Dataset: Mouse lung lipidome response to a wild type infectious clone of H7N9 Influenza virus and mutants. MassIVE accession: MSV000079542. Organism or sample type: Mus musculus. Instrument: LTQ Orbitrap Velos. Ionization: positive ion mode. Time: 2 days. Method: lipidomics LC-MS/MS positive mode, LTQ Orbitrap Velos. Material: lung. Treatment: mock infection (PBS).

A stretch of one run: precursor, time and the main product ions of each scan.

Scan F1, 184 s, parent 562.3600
Product m/z    Height
-----------------------------
123.1068       4.50
163.0943       2.72
304.2168       3.31
313.0627       3.03
353.2618       2.79
381.3474       3.86
426.4116       2.77
431.3140       7.24
432.3592       4.75
447.3054       3.13
458.3459       3.41
465.3628       3.77
474.4010       3.61
476.7661       3.12
481.4717       4.29
483.4060       4.34
487.3632       100.00
488.3889       11.30
489.3382       17.29
491.2481       4.15
499.3285       17.43
503.3703       5.13
504.3742       3.60
506.1440       7.79
516.7183       8.86
517.3781       15.08
518.3680       3.13
527.2548       11.49
530.3459       5.69
532.4485       3.74
544.3789       40.89
545.3308       52.10
546.0129       6.48
553.1962       10.77
553.9838       69.53
554.9199       4.21

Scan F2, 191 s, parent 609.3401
Product m/z    Height
-----------------------------
123.0390       3.92
184.1325       1.75
221.1221       2.08
280.9952       1.88
283.1842       1.67
323.0278       1.30
353.3098       1.10
355.0276       17.18
375.3110       1.68
431.3626       6.98
465.4037       1.06
478.3518       1.92
487.3540       88.72
488.3468       1.86
489.2213       1.03
504.3764       2.39
507.4144       1.62
509.3477       1.85
535.3721       1.31
546.4856       1.01
549.3682       2.02
550.5327       3.46
551.2969       1.56
553.3502       3.29
564.9671       2.27
566.1000       3.73
568.0622       1.61
572.9249       1.28
573.8409       1.34
574.4896       3.20
577.1919       2.38
591.4344       23.82
592.4250       100.00
593.4507       2.39
600.6729       6.49
601.5819       1.06

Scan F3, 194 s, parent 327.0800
Product m/z    Height
-----------------------------
89.0789        9.14
98.9857        1.13
133.0177       31.03
174.9437       10.74
177.0518       17.25
221.0858       9.43
227.1121       1.21
239.0988       7.82
250.2905       1.93
250.9252       100.00
251.7255       2.13
253.0910       1.89
265.1282       2.12
267.2183       1.45
281.1882       1.46
283.1331       6.26
291.1780       1.15
308.2408       2.57
309.1845       15.15
310.1242       2.12
318.3025       3.15
327.0807       2.87

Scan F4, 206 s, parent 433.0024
Product m/z    Height
-----------------------------
127.1603       3.17
141.0833       1.56
209.0225       2.82
210.8973       2.55
213.1500       1.34
268.9580       100.00
269.7535       1.32
275.1849       3.20
280.1345       3.34
284.9739       31.52
285.9944       1.03
289.1406       2.22
296.0513       1.34
319.0070       3.18
320.8779       29.83
321.8966       2.27
322.8899       25.42
327.0723       1.10
334.9074       3.29
337.0148       1.51
345.2306       1.13
349.2089       1.42
350.8987       65.67
351.9128       1.66
373.1443       2.49
389.0985       3.48
400.8049       1.86
402.9693       2.58
414.2408       1.38
415.2560       94.73
416.2539       68.12
417.3326       2.25
425.2988       1.60

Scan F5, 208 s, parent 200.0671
Product m/z    Height
-----------------------------
96.0235        1.58
98.9607        7.44
98.9747        11.00
113.9842       4.19
114.9834       2.74
116.9711       10.52
117.9745       4.73
131.9939       4.08
132.9986       2.53
134.9580       3.97
135.9554       2.64
139.8709       1.79
140.9939       59.18
157.8881       1.86
157.9735       44.09
158.9776       59.77
175.9841       9.84
176.9879       17.11
200.0672       100.00

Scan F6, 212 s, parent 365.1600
Product m/z    Height
-----------------------------
136.9940       4.39
151.1235       6.29
172.0508       5.14
177.1111       5.26
186.9667       9.40
187.9961       4.77
207.1422       50.24
211.2696       7.11
227.1881       3.66
229.0518       3.58
237.1013       6.58
252.8422       7.76
266.2767       7.83
267.0015       26.15
267.9001       11.30
283.0287       51.81
290.0373       3.81
296.9577       11.82
299.1907       13.79
304.9913       22.14
305.9618       13.10
308.0252       8.40
309.0305       4.59
320.0757       10.84
321.2155       20.28
322.0078       6.71
329.2463       16.93
332.9626       13.50
334.9917       23.03
337.2842       6.18
347.1380       100.00
348.1822       16.78
349.0833       6.51
354.6854       4.71
356.2318       13.54
356.9652       10.69

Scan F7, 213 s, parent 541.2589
Product m/z    Height
-----------------------------
283.0353       5.04
284.1783       6.00
285.0316       4.86
339.0229       3.77
362.8111       9.09
365.1145       8.45
366.0702       4.32
393.0857       15.71
396.0867       6.54
409.2906       6.20
423.9249       4.18
432.1303       6.64
443.8489       19.63
458.8671       10.52
460.1868       6.84
463.2601       3.79
480.9253       12.37
481.8750       10.08
497.1224       23.97
498.0152       4.62
508.2205       27.73
509.3240       12.35
510.0479       5.54
511.8808       5.99
521.2813       10.72
522.9785       35.65
524.1559       100.00
532.7036       8.10

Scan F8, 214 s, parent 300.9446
Product m/z    Height
-----------------------------
88.0285        6.46
115.0812       4.09
116.0521       6.67
136.9174       22.86
139.0479       3.77
161.1694       5.56
165.0386       9.77
172.9350       4.18
179.1476       10.18
179.9641       3.86
191.0209       8.18
198.0888       4.96
201.0482       6.20
217.2039       10.17
218.9077       30.64
227.0121       6.37
235.2576       3.64
240.9567       56.74
242.0117       19.01
243.7449       3.81
251.1712       5.50
255.1925       8.89
257.0196       59.96
259.7488       100.00
260.9574       11.42
264.8855       4.98
266.2637       15.26
268.2645       4.14
268.9210       11.71
273.2862       7.01
277.7795       5.11
282.1303       25.88
283.2362       94.24
284.1880       90.14
289.9816       9.47
298.0587       4.34

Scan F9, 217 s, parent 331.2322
Product m/z    Height
-----------------------------
110.1132       1.91
116.0270       1.14
185.0731       100.00
187.0967       9.13
199.0970       21.91
201.1144       1.20
253.0501       1.96
255.0544       2.07
256.1691       16.10
274.1495       1.84

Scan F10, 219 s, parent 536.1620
Product m/z    Height
-----------------------------
147.0645       4.22
149.0439       58.01
167.0542       11.66
221.0827       12.12
223.0620       10.99
225.0407       3.53
239.0933       6.52
281.0493       79.30
283.0273       1.26
297.0799       1.62
299.0598       100.00
326.9635       6.96
341.0155       10.20
344.9738       24.32
355.0670       2.18
359.0261       16.37
415.0339       43.95
503.1028       2.31

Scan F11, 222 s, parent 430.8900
Product m/z    Height
-----------------------------
208.8902       11.72
210.9186       5.29
318.8737       52.15
319.9297       1.87
320.8544       100.00
321.6850       1.15
327.2122       6.89
338.9956       1.43
340.9930       6.45
341.9963       18.64
342.9660       20.45
351.0908       2.74
367.1461       3.04
370.9236       1.05
372.4080       1.65
373.4446       1.40
375.2410       3.50
385.2771       7.94
386.3159       2.77
398.4604       1.70
412.2627       2.86
413.2239       21.17
414.2740       8.00
422.1726       5.11
423.2527       1.12

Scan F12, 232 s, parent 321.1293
Product m/z    Height
-----------------------------
99.1074        6.97
117.0934       5.43
133.1364       5.76
139.0949       5.30
146.0269       3.20
148.0219       4.53
173.1743       5.06
179.1660       3.44
189.2130       3.42
191.1040       10.91
193.2040       4.45
195.0045       34.28
196.9148       11.53
208.8995       9.39
211.0695       5.03
216.2296       3.81
221.1378       6.74
230.1178       9.94
233.2821       3.69
239.2416       3.16
243.1792       4.22
244.1432       3.20
252.8431       4.47
257.0477       4.50
262.2603       6.33
275.2428       4.22
277.0707       6.84
285.2482       7.31
286.1969       4.66
288.1167       4.51
289.1276       90.82
291.2859       10.63
292.2256       4.23
293.2701       8.61
303.2091       100.00
304.1396       9.41

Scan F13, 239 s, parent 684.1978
Product m/z    Height
-----------------------------
131.1534       2.59
147.0638       3.49
149.0439       53.96
160.8531       2.43
167.0546       10.46
207.0323       3.95
209.0651       2.89
221.0828       42.07
223.0610       7.62
225.0413       40.41
239.0930       18.58
266.9973       5.31
273.9875       2.46
281.0492       12.88
285.0077       40.82
299.0604       20.42
324.9864       7.14
341.0156       64.21
342.9946       3.02
355.0674       33.94
359.0265       100.00
400.9828       15.83
405.3831       2.68
417.3865       2.61
417.8656       2.71
418.9935       8.07
429.0834       5.02
617.9603       2.51

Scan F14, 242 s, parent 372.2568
Product m/z    Height
-----------------------------
111.0702       1.93
123.0515       1.56
128.9847       10.99
130.0828       4.07
147.0838       6.78
148.0374       3.41
167.2177       1.30
202.1803       1.21
203.0457       1.67
233.1775       1.21
241.2732       7.24
242.1022       8.56
259.1727       14.10
260.1990       20.03
261.2822       1.27
275.0184       2.36
286.3279       1.61
286.9904       1.53
291.2802       3.47
295.1801       3.03
296.2126       1.70
297.2423       1.53
299.3002       1.32
309.2965       16.86
312.2728       2.65
327.2148       100.00
328.2982       2.92
329.1175       1.45
330.0835       4.56
337.3042       2.75
340.2972       2.12
354.2667       10.03
355.2435       22.24
356.1229       17.91
357.1694       1.50
364.4044       1.46

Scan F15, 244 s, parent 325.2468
Product m/z    Height
-----------------------------
206.2202       1.02
237.1697       2.12
247.1812       2.24
255.1590       6.43
262.1963       5.11
264.3095       1.67
265.2308       1.05
272.1884       24.79
273.2156       19.36
280.2054       1.24
290.2373       100.00
291.1882       13.13
307.2558       35.79
308.2339       66.06
308.9789       2.13

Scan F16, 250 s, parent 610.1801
Product m/z    Height
-----------------------------
110.9894       2.37
149.0439       25.05
150.0436       4.68
167.0547       5.06
183.0858       1.83
185.9903       2.30
221.0828       33.08
222.0832       18.95
223.0607       2.00
239.0933       17.18
240.0947       5.71
266.9957       5.67
281.0491       14.66
282.0491       17.16
285.0078       38.77
286.0083       22.66
299.0599       17.13
300.0594       15.61
341.0145       2.33
344.9723       5.65
345.9734       4.34
355.0674       64.99
356.0681       100.00
377.9351       1.88
397.2524       1.94
400.9804       6.11
401.9826       14.51
412.1541       2.00
415.0345       3.54
416.0347       10.22
418.9947       4.74
419.9914       8.91
477.2162       2.61
483.2615       1.93
485.0139       1.94
605.6329       2.07

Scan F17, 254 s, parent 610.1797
Product m/z    Height
-----------------------------
147.0648       1.31
149.0439       18.41
167.0540       3.20
221.0826       29.17
225.0408       1.97
239.0932       14.84
266.9974       4.97
268.9753       1.01
281.0490       15.58
285.0077       28.81
299.0598       18.85
341.0161       1.05
344.9739       4.27
355.0674       100.00
373.0775       2.02
400.9819       13.87
415.0337       9.06
418.9930       7.81
425.3260       1.58
489.0477       2.12

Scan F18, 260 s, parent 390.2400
Product m/z    Height
-----------------------------
185.1682       5.23
186.1984       5.82
199.1762       12.79
200.2336       19.14
209.2505       1.66
211.0566       2.08
212.1071       1.53
227.1764       1.51
243.1411       10.70
244.1482       11.00
244.8682       2.49
259.1067       2.51
260.2326       1.56
269.2359       1.31
274.1902       1.72
288.1771       40.50
289.2165       100.00
290.2418       2.94
295.2995       2.49
301.3694       3.28
303.0851       2.17
308.2855       1.63
315.2003       9.36
326.1237       1.79
327.2195       7.96
330.3849       1.21
332.2146       2.05
345.1839       10.98
347.3268       3.76
355.2180       1.77
357.2994       2.21
358.2557       10.42
359.9395       1.36
372.2491       9.61
373.3206       6.64
381.8741       1.20

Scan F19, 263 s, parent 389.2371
Product m/z    Height
-----------------------------
116.0788       1.80
128.0885       1.10
130.1078       1.52
185.1116       5.47
199.1498       17.77
211.1088       2.23
243.1239       10.96
245.2659       2.37
274.2080       2.77
288.1877       100.00
288.8744       8.96
300.2585       2.08
314.2059       8.45
325.2404       1.40
344.2464       1.07
346.2665       1.37
357.2222       5.29
371.3022       2.14
372.3301       1.17

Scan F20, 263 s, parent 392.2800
Product m/z    Height
-----------------------------
137.9361       5.26
149.0223       100.00
150.0256       41.26
167.0316       6.37
305.8622       4.84
360.1418       5.21

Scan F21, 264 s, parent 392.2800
Product m/z    Height
-----------------------------
97.1279        2.59
99.0891        4.75
101.1227       2.47
113.1073       42.75
125.0277       2.75
148.9327       89.06
149.9367       54.44
155.0795       3.69
167.0393       21.07
168.0099       15.52
171.1559       3.93
227.2659       3.13
255.2989       2.34
260.3132       1.70
262.1889       20.03
263.2641       3.50
267.2352       1.75
271.2054       3.30
279.1519       48.22
280.1509       100.00
281.0907       4.48
290.1202       4.16
304.0139       2.69
311.2977       5.94
313.0357       1.73
318.2670       3.18
329.2492       9.74
335.2392       3.68
347.2860       19.78
356.4271       2.91
357.2215       1.78
360.9340       2.81
366.1797       1.94
374.3098       32.32
375.3328       8.74
383.8732       5.08

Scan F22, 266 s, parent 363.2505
Product m/z    Height
-----------------------------
99.1386        34.47
100.0117       1.49
111.0265       1.03
148.9650       25.61
162.9939       2.95
189.1705       1.54
201.0999       1.04
212.9908       1.08
233.1523       1.33
237.2620       1.54
239.1973       1.57
244.7814       1.05
247.0805       100.00
248.0121       1.23
257.9111       1.12
265.1606       29.39
266.7367       1.30
271.1732       2.03
281.1443       5.45
283.2734       1.17
286.0890       1.07
288.0954       1.70
300.1624       1.25
307.2272       1.27
317.2484       1.04
318.3215       3.70
321.2296       2.82
327.3554       1.52
328.3192       2.47
331.2018       1.43
345.1878       23.91
346.2101       8.34
363.2518       2.73

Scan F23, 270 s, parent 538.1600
Product m/z    Height
-----------------------------
91.0430        2.67
147.0644       4.62
149.0439       89.11
150.0422       6.97
151.0407       25.83
167.0539       18.42
169.0511       7.32
221.0821       15.16
222.0857       4.32
223.0796       13.01
225.0574       12.96
239.0927       9.83
247.9848       3.20
263.7245       3.45
281.0493       73.63
282.0500       22.19
283.0466       82.23
299.0597       96.39
300.0602       41.87
301.0569       100.00
328.9607       13.13
343.0143       11.96
344.9749       9.17
345.9739       11.07
346.9716       32.37
359.0259       6.68
360.0275       4.10
361.0234       23.30
415.0309       10.40
416.0352       16.02
417.0320       83.45
505.1074       6.38
515.6834       3.48

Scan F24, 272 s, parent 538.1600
Product m/z    Height
-----------------------------
281.0089       11.51
282.1554       3.45
283.0999       11.39
493.3835       1.07
504.3571       2.31
505.1585       35.01
506.0724       1.16
519.9681       6.14
521.1685       100.00

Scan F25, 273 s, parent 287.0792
Product m/z    Height
-----------------------------
105.0780       1.12
110.1122       2.06
126.0516       2.24
157.1016       1.68
171.1849       3.26
177.0232       100.00
186.1875       1.23
187.1049       2.34
189.0204       1.17
197.1951       1.87
202.1883       1.04
203.2067       1.36
213.1197       2.06
217.1846       2.54
223.0326       2.56
225.0331       4.90
227.0564       1.49
231.1599       4.19
245.0076       1.47
246.0293       1.33
246.7714       1.63
251.1527       1.04
252.7861       1.82
255.3217       3.02
269.1756       33.86
270.2338       12.82

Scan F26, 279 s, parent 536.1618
Product m/z    Height
-----------------------------
147.0648       4.05
149.0439       60.99
167.0542       12.07
221.0829       12.23
223.0619       10.04
225.0411       4.41
239.0935       6.29
281.0493       79.93
283.0286       1.31
297.0806       1.33
299.0599       100.00
326.9642       5.52
341.0157       9.49
344.9740       22.01
355.0676       2.22
359.0264       16.06
399.0047       1.17
415.0341       49.85
503.1034       2.39

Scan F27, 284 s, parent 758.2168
Product m/z    Height
-----------------------------
90.9151        5.07
147.0650       7.40
149.0438       71.14
167.0541       18.98
184.0720       64.21
221.0826       41.26
225.0414       44.60
239.0932       24.49
281.0493       83.79
285.0067       21.59
292.2769       5.46
299.0598       100.00
334.3141       6.04
341.0165       54.98
344.9738       19.67
355.0671       43.97
359.0264       80.86
371.7569       5.73
415.0340       51.27
429.0854       13.65
502.3523       5.81
641.5007       5.35
670.2631       6.15
753.1821       5.30

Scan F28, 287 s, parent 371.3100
Product m/z    Height
-----------------------------
111.0736       5.39
128.9406       24.00
133.0411       1.42
147.0863       25.88
177.0495       1.00
193.1890       1.19
194.9198       9.13
227.2005       1.82
241.1194       33.52
252.8850       2.86
258.1609       1.59
259.1186       100.00
259.9373       1.49
268.2525       5.55
271.0757       1.74
294.1611       2.07
295.0539       4.93
308.1641       1.99
311.0682       3.46
313.2266       20.17
325.3643       1.25
326.2310       3.07
328.9665       27.76
329.7736       3.87
334.2902       1.15
353.1378       17.14
354.2598       5.43
355.1323       21.01

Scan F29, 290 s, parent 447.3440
Product m/z    Height
-----------------------------
139.1188       1.90
141.0757       65.58
148.9698       8.29
190.9719       1.99
273.1474       1.68
275.2131       2.06
289.0819       100.00
290.1901       3.52
294.3569       1.72
303.2852       2.16
307.1299       26.25
312.9751       1.69
331.0620       1.31
341.2643       3.03
342.3347       3.53
343.0608       1.57
357.3238       2.38
361.3475       1.83
366.4130       4.52
367.1898       2.43
373.4365       2.63
375.2911       2.27
384.3210       3.61
389.2156       5.44
390.7815       2.71
393.2531       1.81
401.2853       1.45
402.2806       7.82
403.3128       2.07
405.0352       1.58
411.1242       2.17
415.2122       4.54
429.2895       14.48
430.2900       4.53
431.1162       55.22
431.9077       2.26

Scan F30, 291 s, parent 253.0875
Product m/z    Height
-----------------------------
109.1240       1.19
117.0866       1.99
127.0671       2.85
133.0940       3.27
135.1127       4.77
137.1742       3.22
139.0762       2.22
147.0429       3.92
153.1416       3.86
155.1096       3.67
161.1707       2.84
163.1094       4.39
165.1053       5.54
167.1534       1.21
171.2011       2.30
175.0047       2.64
179.0899       3.84
193.2043       4.84
194.9837       9.90
196.0300       1.02
197.1542       3.11
203.2610       1.09
207.2368       13.50
209.9397       1.01
211.0858       13.16
215.0927       1.24
217.2439       20.19
221.0056       1.05
235.1451       100.00
236.1515       1.08
236.7899       1.17
